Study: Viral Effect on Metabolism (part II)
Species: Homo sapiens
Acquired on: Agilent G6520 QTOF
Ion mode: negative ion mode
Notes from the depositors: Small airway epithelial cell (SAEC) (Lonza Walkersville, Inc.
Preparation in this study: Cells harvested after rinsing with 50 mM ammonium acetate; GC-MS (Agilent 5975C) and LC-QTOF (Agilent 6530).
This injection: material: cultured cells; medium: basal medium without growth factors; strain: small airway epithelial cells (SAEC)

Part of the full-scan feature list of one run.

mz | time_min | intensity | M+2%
247.070 | 16.57 | 2.9e3 | -
364.256 | 16.57 | 2.7e3 | -
208.083 | 16.59 | 7.9e3 | -
285.114 | 16.59 | 7.0e3 | -
283.280 | 16.59 | 6.8e3 | -
318.278 | 16.59 | 4.1e3 | -
173.968 | 16.59 | 4.0e3 | -
599.406 | 16.59 | 3.9e3 | -
407.300 | 16.60 | 2.3e4 | 10
176.056 | 16.60 | 1.4e4 | -
255.246 | 16.60 | 1.4e4 | -
434.318 | 16.60 | 1.1e4 | -
248.986 | 16.60 | 6.0e3 | -
476.358 | 16.60 | 5.4e3 | -
582.396 | 16.60 | 4.9e3 | -
447.297 | 16.60 | 4.8e3 | -
233.058 | 16.60 | 4.2e3 | -
232.937 | 16.60 | 4.1e3 | -
463.319 | 16.60 | 3.7e3 | -
624.437 | 16.60 | 2.5e3 | -
77.041 | 16.67 | 1.7e4 | -
448.274 | 16.70 | 2.6e3 | -
463.294 | 16.82 | 3.4e3 | -
156.948 | 16.82 | 2.7e3 | -
181.011 | 16.85 | 2.5e3 | -
247.055 | 16.87 | 3.1e3 | -
475.302 | 16.90 | 2.7e3 | -
591.337 | 16.90 | 2.5e3 | -
463.297 | 16.92 | 3.6e3 | -
414.254 | 16.94 | 2.6e3 | -
434.297 | 17.00 | 1.1e4 | -
265.149 | 17.00 | 9.2e3 | -
423.276 | 17.00 | 2.9e3 | -
432.269 | 17.04 | 2.7e3 | -
362.050 | 17.10 | 4.7e3 | -
435.286 | 17.12 | 6.0e3 | -
365.229 | 17.17 | 3.3e3 | -
194.940 | 17.19 | 3.4e3 | -
194.907 | 17.20 | 3.4e3 | -
476.336 | 17.25 | 5.8e3 | -
599.379 | 17.27 | 3.8e3 | -
253.070 | 17.32 | 3.3e3 | -
489.287 | 17.32 | 3.1e3 | -
247.055 | 17.37 | 3.6e3 | -
445.289 | 17.37 | 2.5e3 | -
473.283 | 17.39 | 3.8e3 | -
391.250 | 17.39 | 3.0e3 | -
448.270 | 17.40 | 2.7e3 | -
581.369 | 17.42 | 1.2e4 | -
624.408 | 17.44 | 2.7e3 | -
461.289 | 17.54 | 4.1e3 | -
293.179 | 17.55 | 3.3e3 | -
291.215 | 17.55 | 2.8e3 | -
487.283 | 17.64 | 3.0e3 | -
390.254 | 17.65 | 7.7e3 | -
120.036 | 17.67 | 2.6e3 | -
463.293 | 17.70 | 3.4e3 | -
304.171 | 17.72 | 2.5e3 | -
432.266 | 17.74 | 3.1e3 | -
475.302 | 17.77 | 2.6e3 | -
417.270 | 17.77 | 2.5e3 | -
463.297 | 17.79 | 3.7e3 | -
489.284 | 17.79 | 3.1e3 | -
275.107 | 17.79 | 2.7e3 | -
583.349 | 17.79 | 2.5e3 | -
275.018 | 17.80 | 3.9e3 | -
197.040 | 17.94 | 3.3e4 | -
116.026 | 17.94 | 4.1e3 | -
742.067 | 17.95 | 7.5e3 | -
620.019 | 17.95 | 2.6e3 | -
191.021 | 17.99 | 1.5e4 | -
463.294 | 18.00 | 3.7e3 | -
249.023 | 18.07 | 3.5e3 | -
184.987 | 18.17 | 7.0e3 | -
448.270 | 18.40 | 2.7e3 | -
202.055 | 18.47 | 3.0e3 | -
408.281 | 18.49 | 6.6e3 | -
450.315 | 18.50 | 4.0e3 | -
120.037 | 18.55 | 2.5e3 | -
253.071 | 18.57 | 3.3e3 | -
249.023 | 18.57 | 2.8e3 | -
364.238 | 18.60 | 3.2e3 | -
253.068 | 18.67 | 3.4e3 | -
423.276 | 18.77 | 2.6e3 | -
426.022 | 18.79 | 1.1e4 | -
441.041 | 18.79 | 1.0e4 | -
583.347 | 18.90 | 2.5e3 | -
247.052 | 18.92 | 3.9e3 | -
186.978 | 19.00 | 2.5e3 | -
276.223 | 19.12 | 5.4e3 | -
249.026 | 19.14 | 3.2e3 | -
609.355 | 19.17 | 2.6e3 | -
253.071 | 19.27 | 3.8e3 | -
210.916 | 19.34 | 2.5e3 | -
338.989 | 19.40 | 4.0e3 | -
423.278 | 19.42 | 3.0e3 | -
253.068 | 19.45 | 3.6e3 | -
253.072 | 19.57 | 3.6e3 | -
489.286 | 19.62 | 2.7e3 | -
808.116 | 19.65 | 9.7e3 | 14
